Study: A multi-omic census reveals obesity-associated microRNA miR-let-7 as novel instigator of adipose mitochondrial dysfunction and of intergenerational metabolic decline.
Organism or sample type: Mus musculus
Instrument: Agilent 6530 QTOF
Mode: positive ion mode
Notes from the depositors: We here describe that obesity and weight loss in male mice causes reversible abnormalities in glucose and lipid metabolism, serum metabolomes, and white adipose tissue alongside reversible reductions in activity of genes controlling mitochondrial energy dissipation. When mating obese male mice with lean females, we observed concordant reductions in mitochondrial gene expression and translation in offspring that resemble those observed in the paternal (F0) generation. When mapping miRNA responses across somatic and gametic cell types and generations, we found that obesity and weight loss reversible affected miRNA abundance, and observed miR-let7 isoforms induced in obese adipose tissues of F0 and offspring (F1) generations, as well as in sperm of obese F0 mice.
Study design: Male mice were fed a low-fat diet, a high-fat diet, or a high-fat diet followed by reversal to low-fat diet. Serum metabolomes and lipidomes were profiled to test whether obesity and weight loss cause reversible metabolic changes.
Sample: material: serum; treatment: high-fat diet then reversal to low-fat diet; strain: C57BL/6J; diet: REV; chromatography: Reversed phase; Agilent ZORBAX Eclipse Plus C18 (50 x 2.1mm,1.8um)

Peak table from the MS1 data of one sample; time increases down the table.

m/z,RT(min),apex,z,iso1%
89.060,5.37,9.6e2,-,-
121.140,5.37,8.5e2,-,-
785.310,5.37,7.4e2,-,-
808.410,5.38,2.1e3,1,47
813.366,5.38,1.7e3,1,42
182.982,5.38,1.2e3,-,-
404.712,5.39,2.3e3,2,38
923.012,5.39,1.8e3,-,-
407.188,5.39,1.2e3,2,45
143.036,5.39,8.4e2,-,-
200.128,5.39,3.4e3,-,-
122.054,5.39,1.8e3,-,-
346.125,5.39,1.6e3,-,-
116.070,5.39,1.1e3,-,-
251.094,5.40,1.3e3,-,-
418.186,5.40,7.2e2,-,-
426.726,5.40,1.5e3,-,-
212.165,5.41,1.3e3,-,-
171.147,5.41,8.7e2,-,-
252.157,5.41,3.0e3,-,-
230.174,5.41,2.3e3,1,24
549.210,5.41,1.8e3,-,-
158.005,5.41,9.0e2,-,-
262.237,5.41,8.5e2,-,-
118.086,5.41,7.3e2,-,-
102.127,5.42,8.3e2,-,-
158.002,5.43,1.2e3,-,-
140.068,5.43,9.2e2,-,-
133.086,5.44,2.5e3,-,-
77.039,5.44,2.4e3,-,-
209.116,5.44,1.0e3,-,-
139.073,5.45,7.0e2,-,-
122.058,5.46,2.0e3,-,-
571.246,5.47,1.6e3,-,-
464.280,5.47,1.4e3,1,47
461.151,5.47,9.6e2,-,-
533.326,5.47,4.0e3,1,27
538.281,5.47,2.7e3,-,-
480.278,5.47,2.3e3,1,28
253.045,5.47,1.0e3,-,-
